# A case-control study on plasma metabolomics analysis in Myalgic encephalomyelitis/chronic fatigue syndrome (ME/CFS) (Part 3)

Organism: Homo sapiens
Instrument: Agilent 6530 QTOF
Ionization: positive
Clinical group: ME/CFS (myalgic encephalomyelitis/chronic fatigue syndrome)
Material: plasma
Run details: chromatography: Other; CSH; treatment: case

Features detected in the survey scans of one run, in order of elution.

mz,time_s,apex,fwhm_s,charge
937.856,695,2.4e3,4,-
198.179,695,2.3e3,10,-
962.905,695,4.7e3,6,1
256.820,695,3.7e3,46,-
134.099,695,3.3e3,10,-
195.125,695,3.1e3,4,-
964.921,696,6.4e3,10,1
1016.956,696,5.9e3,7,1
952.912,696,3.0e3,5,-
283.260,696,2.9e3,10,-
1002.940,696,9.1e3,6,-
912.807,696,3.6e3,5,-
138.126,697,4.0e3,53,-
752.569,697,2.5e3,8,-
951.911,697,6.1e3,7,-
188.056,697,4.5e3,24,-
965.928,697,4.4e3,9,-
882.837,697,3.2e3,10,-
937.844,697,2.8e3,3,-
935.875,697,2.7e3,9,-
1003.945,698,7.3e3,6,1
911.803,698,5.2e3,6,-
992.945,698,4.8e3,6,1
959.884,698,4.4e3,8,-
948.893,698,4.1e3,7,1
470.469,698,3.9e3,5,1
198.862,698,3.7e3,7,-
909.856,698,3.5e3,9,-
258.101,698,3.1e3,7,-
356.351,699,5.0e3,4,-
456.454,699,4.7e3,5,-
1028.954,699,2.6e3,8,1
159.026,699,2.3e3,7,-
136.067,700,3.3e3,10,-
194.117,700,3.1e3,16,-
300.286,700,4.7e3,19,-
796.778,701,7.4e3,3,-
958.877,701,7.3e3,8,-
368.271,701,4.8e3,2,-
390.285,701,3.2e3,14,-
